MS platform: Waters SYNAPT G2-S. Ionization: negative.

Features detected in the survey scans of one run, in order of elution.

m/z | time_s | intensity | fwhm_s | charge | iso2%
164.928 | 34 | 7.5e2 | 23 | - | -
189.004 | 51 | 9.9e2 | 25 | - | -
141.019 | 51 | 7.3e2 | 17 | - | -
284.990 | 54 | 1.0e3 | 20 | - | -
254.856 | 54 | 8.7e2 | 20 | - | -
136.892 | 54 | 7.0e2 | 20 | - | -
353.996 | 59 | 1.0e3 | 16 | - | -
168.890 | 59 | 9.6e2 | 20 | - | -
253.918 | 59 | 8.2e2 | 15 | - | -
251.903 | 59 | 7.5e2 | 15 | - | -
152.895 | 59 | 6.6e2 | 16 | - | -
370.904 | 59 | 5.9e2 | 16 | - | -
152.917 | 59 | 2.2e2 | 28 | - | -
289.936 | 63 | 1.1e3 | 16 | - | -
292.958 | 63 | 1.0e3 | 28 | - | -
213.002 | 63 | 9.9e2 | 20 | - | -
155.952 | 63 | 5.7e2 | 16 | - | -
296.962 | 63 | 4.5e2 | 16 | - | -
245.947 | 63 | 3.4e2 | 20 | - | -
173.056 | 63 | 3.1e2 | 25 | - | -
188.057 | 66 | 1.2e3 | 23 | - | -
248.968 | 66 | 1.1e3 | 28 | - | -
160.062 | 66 | 7.9e2 | 32 | - | -
270.951 | 66 | 7.9e2 | 15 | - | -
458.036 | 66 | 7.8e2 | 25 | - | -
284.088 | 66 | 7.1e2 | 25 | - | -
463.101 | 66 | 6.8e2 | 25 | - | -
314.940 | 66 | 5.2e2 | 23 | - | -
151.001 | 66 | 4.7e2 | 23 | - | -
423.994 | 66 | 4.1e2 | 25 | - | -
242.067 | 66 | 3.4e2 | 28 | - | -
339.091 | 71 | 1.1e3 | 37 | - | -
406.075 | 71 | 5.6e2 | 16 | - | -
485.086 | 71 | 5.6e2 | 16 | - | -
421.008 | 71 | 4.5e2 | 16 | - | -
245.093 | 71 | 3.6e2 | 16 | - | -
418.109 | 74 | 8.9e2 | 20 | - | -
245.114 | 74 | 7.4e2 | 21 | - | -
206.990 | 74 | 7.3e2 | 20 | - | -
331.091 | 74 | 3.2e2 | 32 | - | -
369.044 | 74 | 2.3e2 | 28 | - | -
154.062 | 79 | 1.2e3 | 12 | - | -
186.929 | 79 | 9.9e2 | 40 | - | -
231.033 | 79 | 8.3e2 | 16 | - | -
267.096 | 79 | 8.2e2 | 16 | - | -
112.985 | 79 | 5.9e2 | 41 | - | -
162.893 | 79 | 2.8e2 | 28 | - | -
234.003 | 82 | 1.1e3 | 20 | - | -
290.088 | 82 | 6.3e2 | 20 | - | -
254.916 | 82 | 5.2e2 | 33 | - | -
123.009 | 82 | 4.2e2 | 23 | - | -
186.939 | 82 | 3.4e2 | 23 | - | -
124.041 | 82 | 2.6e2 | 23 | - | -
289.087 | 82 | 2.5e2 | 21 | - | -
168.030 | 87 | 1.2e3 | 23 | - | -
152.072 | 87 | 1.0e3 | 15 | - | -
129.056 | 87 | 5.5e2 | 15 | - | -
248.960 | 87 | 3.3e2 | 23 | - | -
210.038 | 91 | 1.1e3 | 16 | - | -
229.119 | 91 | 7.1e2 | 20 | - | -
135.031 | 91 | 6.8e2 | 20 | - | -
366.044 | 91 | 6.0e2 | 15 | - | -
101.941 | 91 | 4.9e2 | 28 | - | -
122.061 | 91 | 4.5e2 | 20 | - | -
180.973 | 91 | 2.2e2 | 23 | - | -
145.931 | 94 | 1.0e3 | 40 | - | -
130.966 | 94 | 6.0e2 | 36 | - | -
146.961 | 94 | 3.3e2 | 25 | - | -
195.912 | 94 | 3.2e2 | 32 | - | -
184.061 | 94 | 2.9e2 | 16 | - | -
381.011 | 99 | 1.0e3 | 21 | - | -
246.043 | 99 | 9.2e2 | 25 | - | -
299.076 | 99 | 8.8e2 | 20 | - | -
339.032 | 99 | 7.9e2 | 12 | - | -
276.054 | 99 | 7.5e2 | 20 | - | -
239.902 | 99 | 6.6e2 | 28 | - | -
235.925 | 99 | 5.4e2 | 32 | - | -
154.049 | 107 | 9.9e2 | 12 | - | -
202.072 | 107 | 8.5e2 | 25 | - | -
262.075 | 111 | 1.0e3 | 35 | - | -
445.096 | 111 | 9.8e2 | 21 | - | -
175.060 | 111 | 9.5e2 | 17 | - | -
259.986 | 111 | 8.7e2 | 13 | - | -
264.091 | 115 | 1.1e3 | 16 | - | -
391.123 | 115 | 1.1e3 | 20 | - | -
431.118 | 115 | 1.1e3 | 34 | - | -
445.134 | 115 | 9.4e2 | 41 | - | -
367.064 | 115 | 7.7e2 | 35 | - | -
218.012 | 115 | 7.2e2 | 20 | - | -
101.024 | 115 | 6.6e2 | 17 | - | -
231.088 | 119 | 1.1e3 | 32 | - | -
233.103 | 119 | 7.8e2 | 20 | - | -
169.050 | 123 | 1.0e3 | 24 | - | -
199.061 | 123 | 8.3e2 | 37 | - | -
192.981 | 123 | 8.0e2 | 29 | - | -
143.072 | 131 | 1.1e3 | 20 | - | -
449.146 | 131 | 1.1e3 | 24 | - | -
403.123 | 131 | 1.1e3 | 29 | - | -
447.184 | 131 | 9.5e2 | 42 | - | -
445.169 | 131 | 7.8e2 | 29 | - | -
467.118 | 136 | 1.1e3 | 29 | - | -
485.130 | 136 | 9.0e2 | 29 | - | -
391.160 | 136 | 8.8e2 | 34 | - | -
451.124 | 136 | 8.8e2 | 34 | - | -
441.103 | 136 | 6.1e2 | 29 | - | -
284.023 | 139 | 9.1e2 | 20 | - | -
331.012 | 139 | 8.8e2 | 37 | - | -
417.140 | 139 | 8.8e2 | 49 | - | -
337.092 | 139 | 8.2e2 | 29 | - | -
483.151 | 139 | 8.1e2 | 29 | - | -
457.134 | 139 | 7.4e2 | 46 | - | -
423.128 | 139 | 6.9e2 | 37 | - | -
455.117 | 144 | 1.1e3 | 46 | - | -
341.035 | 144 | 9.0e2 | 25 | - | -
373.149 | 144 | 7.4e2 | 34 | - | -
479.119 | 144 | 5.9e2 | 37 | - | -
299.022 | 148 | 1.0e3 | 34 | - | -
348.111 | 148 | 1.0e3 | 34 | - | -
303.054 | 148 | 8.3e2 | 25 | - | -
219.065 | 148 | 8.2e2 | 34 | - | -
331.137 | 151 | 1.0e3 | 12 | - | -
175.038 | 151 | 1.0e3 | 29 | - | -
331.089 | 156 | 1.0e3 | 17 | - | -
205.050 | 160 | 1.1e3 | 34 | - | -
564.164 | 176 | 5.9e2 | 15 | - | -
387.078 | 180 | 6.4e2 | 17 | - | -
417.175 | 185 | 9.5e2 | 13 | - | -
445.170 | 185 | 8.8e2 | 33 | - | -
266.102 | 185 | 5.2e2 | 40 | - | -
287.022 | 185 | 5.1e2 | 21 | - | -
477.138 | 188 | 3.6e2 | 32 | - | -
565.187 | 188 | 3.4e2 | 20 | - | -
455.154 | 188 | 3.4e2 | 70 | - | -
246.038 | 193 | 7.4e2 | 20 | - | -
193.086 | 193 | 7.1e2 | 25 | - | -
331.089 | 193 | 6.5e2 | 32 | - | -
429.136 | 193 | 6.1e2 | 37 | - | -
421.113 | 193 | 5.4e2 | 61 | - | -
291.086 | 193 | 5.1e2 | 24 | - | -
235.060 | 193 | 4.1e2 | 33 | - | -
496.186 | 193 | 3.3e2 | 41 | - | -
287.149 | 197 | 9.3e2 | 33 | - | -
241.108 | 197 | 9.1e2 | 32 | - | -
233.012 | 197 | 7.5e2 | 28 | - | -
229.108 | 197 | 6.2e2 | 28 | - | -
429.176 | 197 | 5.8e2 | 24 | - | -
473.105 | 197 | 5.7e2 | 37 | - | -
249.076 | 197 | 5.7e2 | 60 | - | -
366.065 | 197 | 4.1e2 | 17 | - | -
429.083 | 197 | 3.8e2 | 25 | - | -
285.132 | 201 | 9.1e2 | 32 | - | -
325.038 | 201 | 7.9e2 | 20 | - | -
497.211 | 201 | 7.5e2 | 25 | - | -
332.117 | 201 | 5.4e2 | 15 | - | -
223.098 | 201 | 5.4e2 | 40 | - | -
333.192 | 201 | 4.1e2 | 32 | - | -
117.929 | 201 | 4.1e2 | 141 | - | -
215.129 | 201 | 3.8e2 | 41 | - | -
435.131 | 201 | 3.2e2 | 15 | - | -
255.123 | 205 | 4.7e2 | 33 | - | -
251.090 | 205 | 4.5e2 | 36 | - | -
355.048 | 205 | 4.1e2 | 35 | - | -
102.956 | 205 | 2.5e2 | 20 | - | -
313.165 | 208 | 6.5e2 | 20 | - | -
553.105 | 208 | 4.8e2 | 23 | - | -
194.905 | 208 | 3.1e2 | 48 | - | -
452.126 | 208 | 2.6e2 | 33 | - | -
389.181 | 208 | 2.6e2 | 20 | - | -
190.928 | 208 | 2.5e2 | 68 | - | -
385.149 | 213 | 1.1e3 | 33 | - | -
443.153 | 213 | 9.8e2 | 33 | - | -
269.139 | 213 | 6.5e2 | 40 | - | -
441.136 | 213 | 5.0e2 | 35 | - | -
403.101 | 213 | 4.6e2 | 40 | - | -
495.184 | 217 | 1.2e3 | 61 | - | -
433.207 | 217 | 8.5e2 | 43 | - | -
151.076 | 217 | 5.1e2 | 20 | - | -
457.169 | 217 | 3.7e2 | 28 | - | -
423.125 | 221 | 5.5e2 | 53 | - | -
407.065 | 221 | 5.4e2 | 32 | - | -
235.097 | 221 | 5.2e2 | 32 | - | -
297.132 | 221 | 4.3e2 | 48 | - | -
318.136 | 221 | 2.9e2 | 40 | - | -
309.044 | 225 | 1.1e3 | 36 | - | -
411.126 | 225 | 9.3e2 | 36 | - | -
233.081 | 225 | 3.3e2 | 48 | - | -
304.913 | 225 | 2.4e2 | 23 | - | -
395.080 | 230 | 1.0e3 | 20 | - | -
355.102 | 230 | 8.2e2 | 20 | - | -
407.189 | 230 | 8.0e2 | 23 | - | -
515.208 | 230 | 7.7e2 | 36 | - | -
239.129 | 230 | 5.3e2 | 53 | - | -
371.898 | 230 | 2.4e2 | 36 | - | -
509.160 | 230 | 2.3e2 | 32 | - | -
407.127 | 233 | 9.1e2 | 12 | - | -
467.113 | 233 | 6.1e2 | 20 | - | -
253.106 | 233 | 5.2e2 | 23 | - | -
489.142 | 233 | 2.9e2 | 15 | - | -
206.972 | 233 | 2.6e2 | 76 | - | -
467.151 | 236 | 9.1e2 | 36 | - | -
